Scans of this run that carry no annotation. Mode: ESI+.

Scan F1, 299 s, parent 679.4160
679.424 = 100%
677.427 = 7%
676.409 = 10%
662.376 = 7%
621.418 = 11%
491.317 = 7%
381.179 = 7%
257.142 = 10%
197.087 = 7%
172.021 = 7%

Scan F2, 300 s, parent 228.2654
228.268 = 100%
226.110 = 9%
220.100 = 8%
216.073 = 9%
207.102 = 9%
161.068 = 10%
140.026 = 8%
125.101 = 9%
125.054 = 8%
114.095 = 8%

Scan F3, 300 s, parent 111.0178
109.016 = 35%
102.035 = 52%
100.955 = 34%
100.033 = 56%
100.013 = 52%
97.006 = 49%
88.997 = 35%
88.024 = 64%
88.005 = 32%
79.015 = 100%

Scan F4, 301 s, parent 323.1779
323.178 = 100%
305.254 = 44%
304.194 = 45%
301.258 = 60%
291.137 = 42%
272.089 = 44%
251.130 = 45%
228.138 = 42%
159.122 = 42%
121.102 = 49%

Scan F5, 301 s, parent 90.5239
89.002 = 21%
88.022 = 71%
87.999 = 19%
79.017 = 100%

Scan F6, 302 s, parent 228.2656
228.267 = 100%
223.220 = 11%
208.120 = 9%
196.096 = 9%
186.974 = 8%
167.177 = 11%
153.089 = 9%
123.079 = 12%
97.097 = 8%
81.069 = 12%

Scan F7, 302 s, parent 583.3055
583.312 = 100%
581.342 = 21%
566.499 = 14%
438.262 = 15%
409.232 = 12%
397.223 = 12%
396.206 = 13%
395.200 = 12%
382.219 = 13%
338.698 = 11%

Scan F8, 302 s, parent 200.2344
200.237 = 100%
183.102 = 25%
182.965 = 20%
182.054 = 20%
178.971 = 22%
175.972 = 25%
141.083 = 22%
130.107 = 19%
116.042 = 27%
115.977 = 23%

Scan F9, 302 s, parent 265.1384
265.141 = 100%
255.126 = 36%
248.162 = 35%
210.051 = 35%
209.025 = 48%
180.070 = 40%
172.102 = 35%
160.087 = 42%
155.108 = 36%
149.026 = 44%

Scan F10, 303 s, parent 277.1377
277.141 = 100%
265.079 = 10%
247.044 = 11%
236.060 = 12%
227.030 = 10%
226.092 = 15%
217.072 = 11%
196.051 = 11%
133.064 = 12%
125.136 = 11%

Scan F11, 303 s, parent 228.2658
228.268 = 100%
224.127 = 15%
215.091 = 13%
210.172 = 11%
207.065 = 11%
168.069 = 11%
155.056 = 12%
153.057 = 13%
142.993 = 13%
123.077 = 12%

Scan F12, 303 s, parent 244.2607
244.264 = 100%
240.910 = 23%
233.107 = 23%
227.207 = 33%
226.188 = 20%
197.143 = 20%
152.067 = 21%
129.095 = 21%
97.065 = 19%
90.055 = 23%

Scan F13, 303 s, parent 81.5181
79.017 = 100%

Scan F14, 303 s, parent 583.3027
581.315 = 100%
553.903 = 35%
535.243 = 36%
395.198 = 59%
311.197 = 35%
277.153 = 36%
227.127 = 92%
183.174 = 59%
166.095 = 41%
123.042 = 42%

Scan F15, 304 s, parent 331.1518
331.155 = 32%
308.042 = 5%
260.164 = 6%
237.221 = 5%
166.996 = 8%
163.136 = 5%
150.983 = 8%
149.988 = 5%
148.988 = 100%
111.079 = 6%

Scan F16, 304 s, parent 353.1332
353.138 = 100%
351.216 = 7%
335.227 = 7%
315.198 = 4%
310.692 = 5%
309.175 = 3%
295.024 = 5%
267.824 = 3%
107.051 = 3%
97.059 = 3%

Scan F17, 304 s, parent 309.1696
280.131 = 11%
211.203 = 11%
205.119 = 16%
183.174 = 100%
137.133 = 10%
110.104 = 18%
109.098 = 29%
97.100 = 16%
95.084 = 37%
83.090 = 10%

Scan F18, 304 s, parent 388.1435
383.139 = 48%
374.137 = 21%
366.131 = 21%
365.128 = 100%
347.119 = 50%
276.156 = 26%
275.152 = 34%
257.142 = 33%
240.132 = 27%
239.129 = 59%

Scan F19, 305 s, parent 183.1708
179.976 = 45%
170.020 = 54%
165.160 = 47%
161.974 = 61%
143.994 = 46%
123.121 = 45%
109.105 = 100%
99.074 = 47%
95.085 = 89%
93.070 = 55%

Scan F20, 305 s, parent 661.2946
658.352 = 4%
641.299 = 4%
373.126 = 6%
355.144 = 8%
354.139 = 36%
353.214 = 4%
353.137 = 100%
343.082 = 4%
333.190 = 4%
276.960 = 5%

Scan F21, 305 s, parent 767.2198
764.433 = 53%
564.738 = 48%
396.134 = 92%
396.107 = 90%
395.233 = 51%
395.108 = 92%
365.062 = 100%
237.129 = 52%
222.127 = 45%
163.110 = 43%

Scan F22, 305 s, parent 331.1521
331.153 = 41%
295.181 = 6%
261.237 = 6%
253.149 = 7%
248.205 = 5%
185.163 = 6%
171.103 = 6%
166.996 = 7%
150.985 = 10%
148.987 = 100%

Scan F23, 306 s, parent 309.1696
275.191 = 8%
222.150 = 8%
191.109 = 6%
184.177 = 10%
183.174 = 100%
138.067 = 7%
109.098 = 21%
95.086 = 12%
85.101 = 10%
82.075 = 6%

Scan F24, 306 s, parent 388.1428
383.141 = 23%
367.153 = 18%
367.127 = 20%
366.130 = 47%
365.132 = 100%
348.123 = 18%
347.118 = 29%
275.153 = 22%
257.141 = 39%
239.131 = 41%

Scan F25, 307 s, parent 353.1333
353.136 = 100%
351.210 = 8%
321.166 = 5%
306.737 = 7%
306.207 = 7%
221.155 = 4%
193.120 = 8%
173.080 = 5%
135.113 = 5%
95.083 = 4%

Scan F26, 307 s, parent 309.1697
299.151 = 22%
237.105 = 21%
187.148 = 18%
184.173 = 32%
183.173 = 100%
165.160 = 49%
151.150 = 18%
109.102 = 19%
105.071 = 20%
95.083 = 37%

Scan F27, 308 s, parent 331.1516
331.154 = 22%
213.154 = 4%
182.116 = 4%
171.122 = 4%
167.018 = 4%
166.992 = 7%
150.983 = 7%
149.994 = 7%
148.988 = 100%
79.055 = 4%

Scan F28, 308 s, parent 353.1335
353.137 = 100%
351.212 = 13%
339.324 = 5%
312.134 = 11%
311.124 = 14%
221.125 = 5%
173.135 = 5%
142.938 = 7%
93.068 = 5%
82.072 = 5%

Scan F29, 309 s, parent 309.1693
309.169 = 21%
292.203 = 14%
184.176 = 29%
183.175 = 100%
119.087 = 13%
113.140 = 13%
109.100 = 19%
97.101 = 25%
95.084 = 26%
85.099 = 13%

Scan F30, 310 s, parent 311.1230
311.127 = 100%
309.211 = 10%
292.139 = 7%
249.191 = 7%
184.176 = 7%
183.174 = 13%
143.105 = 6%
142.939 = 29%
109.106 = 8%
99.119 = 6%

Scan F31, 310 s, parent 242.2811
242.284 = 100%
233.046 = 5%
227.051 = 5%
226.173 = 5%
201.186 = 5%
200.234 = 6%
186.221 = 7%
183.176 = 4%
151.111 = 4%
141.119 = 5%

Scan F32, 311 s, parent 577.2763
575.338 = 13%
557.326 = 15%
539.315 = 14%
387.241 = 23%
311.126 = 100%
227.126 = 13%
189.110 = 12%
171.103 = 18%
142.937 = 14%
125.094 = 14%

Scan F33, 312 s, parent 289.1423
287.268 = 44%
267.867 = 44%
255.136 = 50%
239.294 = 59%
227.198 = 43%
226.119 = 51%
217.195 = 100%
183.146 = 47%
121.099 = 44%
95.083 = 48%

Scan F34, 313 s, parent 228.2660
228.269 = 100%
212.241 = 4%
209.151 = 2%
206.035 = 2%
183.898 = 2%
169.123 = 2%
145.954 = 1%
137.093 = 2%
127.022 = 2%
85.100 = 1%

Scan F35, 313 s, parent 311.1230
311.125 = 100%
309.201 = 12%
291.211 = 8%
193.123 = 9%
183.178 = 9%
159.059 = 9%
142.936 = 18%
141.003 = 7%
129.056 = 9%
98.971 = 7%

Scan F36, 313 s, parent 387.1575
382.154 = 35%
377.765 = 22%
368.227 = 41%
364.143 = 49%
342.137 = 37%
341.124 = 100%
305.109 = 36%
239.128 = 35%
172.940 = 22%
154.933 = 44%

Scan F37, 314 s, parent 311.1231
311.124 = 100%
309.215 = 9%
304.146 = 6%
297.155 = 6%
183.173 = 6%
159.117 = 6%
142.942 = 14%
139.107 = 6%
127.043 = 7%
116.981 = 6%

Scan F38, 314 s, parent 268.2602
268.263 = 100%
246.132 = 5%
219.124 = 7%
215.118 = 7%
211.201 = 6%
169.053 = 7%
165.089 = 7%
140.036 = 6%
111.115 = 6%
97.103 = 5%

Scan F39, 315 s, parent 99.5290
88.021 = 100%
88.003 = 27%
76.940 = 38%
75.008 = 56%

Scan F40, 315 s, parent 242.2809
242.284 = 100%
236.015 = 7%
235.074 = 9%
232.102 = 8%
220.121 = 7%
211.129 = 7%
207.173 = 7%
123.117 = 7%
114.108 = 9%
95.085 = 7%

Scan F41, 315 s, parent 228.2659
228.268 = 100%
175.164 = 3%
145.955 = 3%
145.930 = 3%
143.024 = 3%
137.133 = 3%
127.112 = 3%
109.097 = 3%
99.118 = 3%
97.101 = 3%

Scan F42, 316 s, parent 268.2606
268.261 = 100%
261.116 = 15%
249.148 = 23%
245.092 = 19%
236.082 = 16%
212.104 = 17%
211.204 = 15%
180.062 = 17%
151.077 = 20%
105.028 = 15%

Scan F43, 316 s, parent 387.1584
365.159 = 17%
365.126 = 35%
360.149 = 31%
359.143 = 40%
342.138 = 22%
341.131 = 100%
239.128 = 19%
192.881 = 20%
154.933 = 37%
136.920 = 25%

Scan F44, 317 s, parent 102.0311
100.033 = 19%
98.028 = 16%
97.028 = 23%
91.023 = 23%
88.023 = 100%
84.956 = 14%
79.017 = 93%

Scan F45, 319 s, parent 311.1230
311.127 = 87%
309.210 = 6%
298.148 = 8%
277.214 = 8%
268.263 = 100%
255.145 = 7%
221.063 = 8%
160.957 = 6%
142.937 = 30%
95.085 = 6%

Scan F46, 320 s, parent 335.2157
335.218 = 100%
333.211 = 12%
328.152 = 8%
246.116 = 9%
242.172 = 8%
238.212 = 7%
221.113 = 8%
209.114 = 7%
179.104 = 7%
164.114 = 7%

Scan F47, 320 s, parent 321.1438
321.148 = 100%
319.184 = 56%
301.092 = 72%
263.087 = 56%
245.075 = 61%
190.955 = 54%
181.054 = 50%
176.080 = 48%
125.096 = 65%
123.119 = 49%

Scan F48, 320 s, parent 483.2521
483.250 = 100%
481.328 = 32%
480.296 = 34%
476.732 = 27%
323.718 = 27%
309.147 = 28%
250.932 = 28%
240.228 = 29%
239.096 = 42%
133.094 = 27%

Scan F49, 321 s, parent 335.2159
335.218 = 100%
333.153 = 16%
324.119 = 15%
313.170 = 17%
309.136 = 17%
293.169 = 17%
233.152 = 16%
186.985 = 14%
136.123 = 16%
90.973 = 15%

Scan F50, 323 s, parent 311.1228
311.125 = 100%
295.227 = 21%
271.127 = 11%
268.262 = 39%
208.122 = 11%
207.147 = 13%
142.941 = 20%
101.054 = 12%
99.117 = 11%
84.082 = 12%

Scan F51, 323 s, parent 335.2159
335.218 = 100%
333.205 = 11%
333.142 = 13%
326.214 = 12%
317.180 = 12%
314.146 = 13%
291.160 = 11%
176.109 = 11%
139.074 = 13%
116.067 = 12%

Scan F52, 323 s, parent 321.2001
321.197 = 100%
313.110 = 19%
304.128 = 20%
283.077 = 22%
221.122 = 21%
191.103 = 18%
183.167 = 27%
151.081 = 29%
138.130 = 23%
133.099 = 19%

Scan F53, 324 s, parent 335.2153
335.218 = 100%
333.206 = 21%
323.152 = 10%
297.140 = 12%
272.269 = 10%
227.066 = 12%
185.147 = 10%
155.108 = 11%
116.072 = 11%
111.075 = 11%

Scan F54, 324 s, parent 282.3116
282.315 = 100%
250.106 = 12%
245.186 = 11%
239.119 = 11%
194.108 = 10%
175.033 = 11%
135.082 = 10%
123.114 = 10%
111.115 = 12%
91.055 = 9%

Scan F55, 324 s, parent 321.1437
321.147 = 100%
319.192 = 31%
305.250 = 18%
301.213 = 16%
277.187 = 18%
243.056 = 19%
231.051 = 18%
225.153 = 17%
107.051 = 20%
83.088 = 16%

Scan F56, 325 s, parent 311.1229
311.126 = 100%
278.139 = 34%
268.265 = 45%
213.035 = 25%
211.177 = 27%
197.157 = 26%
169.190 = 26%
155.098 = 26%
142.943 = 33%
95.087 = 28%

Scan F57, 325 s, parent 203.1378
201.097 = 100%
193.051 = 87%
189.119 = 65%
185.047 = 94%
183.963 = 59%
176.969 = 48%
162.007 = 87%
155.028 = 10%
103.053 = 87%

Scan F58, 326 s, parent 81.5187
79.737 = 15%
79.016 = 100%

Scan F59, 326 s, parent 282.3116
282.315 = 100%
263.232 = 12%
263.126 = 18%
221.033 = 12%
217.168 = 13%
197.087 = 14%
173.072 = 17%
112.082 = 12%
100.086 = 21%
95.083 = 12%

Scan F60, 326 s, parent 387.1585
385.230 = 61%
380.877 = 36%
366.179 = 38%
364.674 = 46%
359.137 = 50%
323.132 = 56%
321.146 = 46%
282.277 = 100%
225.160 = 35%
181.072 = 37%

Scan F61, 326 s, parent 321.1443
321.146 = 100%
302.288 = 21%
301.106 = 24%
285.180 = 22%
265.125 = 23%
208.100 = 26%
191.150 = 22%
186.131 = 21%
163.042 = 24%
111.115 = 22%

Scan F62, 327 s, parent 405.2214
405.226 = 100%
403.250 = 24%
382.670 = 17%
367.201 = 30%
336.160 = 15%
328.069 = 17%
296.047 = 18%
203.094 = 16%
143.105 = 15%
129.090 = 17%

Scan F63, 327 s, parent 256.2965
256.299 = 100%
235.083 = 8%
219.167 = 9%
217.121 = 9%
214.925 = 8%
183.167 = 9%
155.103 = 8%
132.076 = 11%
131.015 = 8%
76.037 = 8%

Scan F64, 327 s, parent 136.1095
136.110 = 100%
121.095 = 10%
117.958 = 10%
101.040 = 13%

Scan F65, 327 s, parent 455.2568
453.277 = 100%
453.244 = 82%
453.157 = 67%
430.753 = 66%
389.130 = 62%
377.154 = 62%
173.096 = 64%
154.098 = 60%
125.058 = 61%
83.052 = 63%

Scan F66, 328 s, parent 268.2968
268.297 = 100%
255.085 = 4%
247.034 = 4%
214.076 = 5%
193.020 = 4%
149.136 = 4%
125.094 = 3%
123.072 = 4%
112.122 = 4%
109.099 = 4%

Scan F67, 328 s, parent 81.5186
79.017 = 100%

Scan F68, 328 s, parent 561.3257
561.323 = 100%
559.338 = 22%
559.330 = 20%
509.997 = 14%
400.227 = 14%
387.216 = 20%
351.210 = 17%
347.083 = 16%
237.166 = 17%
217.124 = 16%

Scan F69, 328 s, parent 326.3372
326.340 = 100%
307.166 = 15%
278.136 = 15%
268.264 = 46%
227.072 = 18%
209.051 = 17%
175.107 = 16%
171.106 = 14%
137.105 = 14%
97.028 = 14%

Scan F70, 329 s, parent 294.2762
294.279 = 100%
277.048 = 15%
265.251 = 25%
251.209 = 15%
229.107 = 15%
225.103 = 16%
211.985 = 15%
170.994 = 15%
156.158 = 16%
149.092 = 15%

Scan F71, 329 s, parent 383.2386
383.244 = 100%
381.332 = 26%
381.256 = 73%
380.749 = 34%
365.232 = 28%
340.029 = 24%
251.130 = 23%
205.184 = 23%
153.089 = 29%
121.067 = 26%

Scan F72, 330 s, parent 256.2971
256.296 = 100%
254.062 = 12%
250.109 = 12%
245.073 = 17%
233.118 = 15%
203.131 = 14%
183.173 = 14%
173.069 = 12%
133.091 = 16%
76.038 = 29%

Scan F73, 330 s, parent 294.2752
294.276 = 100%
277.058 = 16%
275.127 = 15%
263.087 = 16%
240.234 = 16%
231.187 = 14%
175.157 = 22%
111.115 = 16%
109.100 = 17%
97.096 = 15%

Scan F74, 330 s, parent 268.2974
268.298 = 100%
258.126 = 13%
199.019 = 17%
197.017 = 13%
160.987 = 13%
141.130 = 16%
123.083 = 13%
110.093 = 14%
105.034 = 14%
102.087 = 14%

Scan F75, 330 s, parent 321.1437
321.144 = 100%
319.186 = 32%
300.125 = 30%
299.126 = 26%
273.130 = 28%
179.162 = 26%
169.149 = 26%
141.090 = 29%
119.084 = 29%
107.084 = 24%

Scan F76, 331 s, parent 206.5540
204.049 = 29%
197.012 = 20%
196.124 = 23%
195.049 = 100%
186.045 = 13%
184.188 = 28%
179.001 = 26%
160.991 = 24%
106.033 = 23%
105.032 = 46%

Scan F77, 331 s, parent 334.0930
334.096 = 100%
267.052 = 7%
197.009 = 6%
179.002 = 9%
160.990 = 14%
151.064 = 7%
150.062 = 12%
149.059 = 48%
106.036 = 7%
105.032 = 31%

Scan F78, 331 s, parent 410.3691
410.372 = 100%
394.343 = 6%
377.325 = 12%
376.318 = 31%
348.328 = 8%
339.345 = 6%
338.338 = 9%
331.297 = 6%
196.167 = 6%
97.098 = 8%

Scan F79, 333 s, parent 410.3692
410.373 = 100%
377.328 = 14%
376.321 = 44%
367.371 = 9%
348.325 = 35%
338.333 = 11%
333.317 = 15%
238.217 = 11%
233.225 = 11%
142.116 = 11%

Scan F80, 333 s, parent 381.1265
381.132 = 100%
379.244 = 25%
348.666 = 6%
342.139 = 6%
321.139 = 5%
311.135 = 5%
299.175 = 9%
256.125 = 5%
109.103 = 8%
97.100 = 6%

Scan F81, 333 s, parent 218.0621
215.024 = 38%
207.059 = 28%
206.095 = 16%
204.055 = 25%
203.123 = 17%
195.048 = 100%
186.043 = 35%
179.000 = 42%
160.992 = 34%
105.033 = 99%

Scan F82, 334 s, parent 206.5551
197.011 = 42%
195.053 = 100%
182.199 = 36%
179.005 = 41%
167.005 = 42%
160.994 = 41%
143.999 = 37%
142.118 = 37%
119.091 = 39%
105.033 = 99%

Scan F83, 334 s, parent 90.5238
90.524 = 26%
88.526 = 29%
88.212 = 16%
88.132 = 12%
88.061 = 19%
88.022 = 100%
87.814 = 30%
81.519 = 29%
79.519 = 37%
79.018 = 66%

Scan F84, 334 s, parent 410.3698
410.374 = 100%
394.352 = 13%
377.329 = 14%
376.324 = 44%
371.163 = 24%
339.170 = 14%
338.338 = 27%
335.395 = 13%
331.296 = 17%
163.144 = 13%

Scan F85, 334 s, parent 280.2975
280.300 = 100%
262.029 = 8%
254.066 = 9%
241.250 = 7%
237.132 = 7%
181.121 = 11%
163.164 = 8%
139.079 = 9%
137.095 = 8%
127.073 = 8%

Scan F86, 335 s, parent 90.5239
90.527 = 48%
88.023 = 79%
84.137 = 5%
79.018 = 100%

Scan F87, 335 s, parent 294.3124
294.315 = 100%
240.182 = 9%
235.059 = 8%
230.003 = 8%
193.192 = 9%
189.166 = 8%
176.091 = 10%
134.097 = 10%
111.077 = 10%
99.088 = 8%

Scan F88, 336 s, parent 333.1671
331.176 = 25%
294.170 = 16%
289.204 = 16%
287.093 = 16%
264.144 = 16%
256.259 = 16%
254.217 = 23%
253.214 = 100%
221.134 = 16%
149.055 = 27%

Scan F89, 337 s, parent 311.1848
309.197 = 38%
295.223 = 40%
293.211 = 41%
281.118 = 27%
275.183 = 27%
199.039 = 29%
142.997 = 27%
113.130 = 46%
99.116 = 47%
85.099 = 100%

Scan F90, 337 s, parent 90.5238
88.113 = 16%
88.090 = 17%
88.059 = 25%
88.021 = 100%
88.001 = 29%
79.018 = 61%

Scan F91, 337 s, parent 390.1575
385.152 = 38%
371.241 = 71%
368.152 = 43%
367.145 = 100%
349.135 = 48%
287.186 = 72%
269.176 = 38%
243.166 = 52%
227.122 = 45%
171.103 = 39%

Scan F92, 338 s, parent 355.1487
355.151 = 100%
332.310 = 7%
331.192 = 9%
313.240 = 8%
313.181 = 18%
191.109 = 6%
159.011 = 12%
155.102 = 7%
149.053 = 6%
142.938 = 25%

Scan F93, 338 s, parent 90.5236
88.092 = 14%
88.021 = 100%
83.998 = 47%
79.013 = 60%

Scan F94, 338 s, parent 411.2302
411.231 = 100%
409.257 = 35%
385.165 = 26%
376.322 = 55%
369.237 = 30%
367.368 = 26%
355.148 = 31%
351.138 = 29%
330.213 = 28%
189.045 = 25%

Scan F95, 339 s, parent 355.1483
355.152 = 100%
347.151 = 4%
331.193 = 11%
315.177 = 5%
313.184 = 11%
180.139 = 4%
169.148 = 4%
142.937 = 9%
100.992 = 4%
99.116 = 4%

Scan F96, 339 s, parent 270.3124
270.315 = 100%
236.020 = 6%
235.204 = 5%
212.214 = 6%
207.210 = 7%
158.190 = 6%
109.099 = 6%
109.066 = 6%
98.058 = 5%
95.085 = 5%

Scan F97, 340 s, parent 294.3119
294.314 = 100%
277.190 = 11%
276.194 = 8%
272.160 = 9%
270.125 = 9%
262.129 = 9%
255.075 = 10%
253.136 = 9%
198.222 = 9%
147.139 = 10%

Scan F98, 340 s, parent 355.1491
355.151 = 100%
353.095 = 5%
331.189 = 11%
313.175 = 14%
275.169 = 5%
263.240 = 8%
239.160 = 5%
235.238 = 4%
202.130 = 4%
142.936 = 14%

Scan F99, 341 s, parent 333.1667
331.179 = 34%
293.177 = 24%
285.179 = 22%
284.299 = 40%
282.775 = 26%
253.213 = 100%
224.127 = 20%
209.053 = 21%
193.058 = 26%
148.985 = 22%

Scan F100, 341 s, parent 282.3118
282.314 = 100%
275.156 = 10%
272.212 = 9%
264.910 = 8%
258.932 = 10%
241.098 = 8%
225.213 = 9%
223.195 = 8%
195.141 = 8%
97.100 = 12%

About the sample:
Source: Homo sapiens
Acquired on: maXis
Study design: Molecular traces left on hands and phones were sampled from volunteers, repeated 4 months after a first collection. The study asks how stable personal skin and lifestyle chemistry is on hands and phones over time.
Sample: material: hand skin swab; time: 4 months after first collection (Time2); extract: ethanol-water (1:1); method: maXis Impact, ESI positive
Title: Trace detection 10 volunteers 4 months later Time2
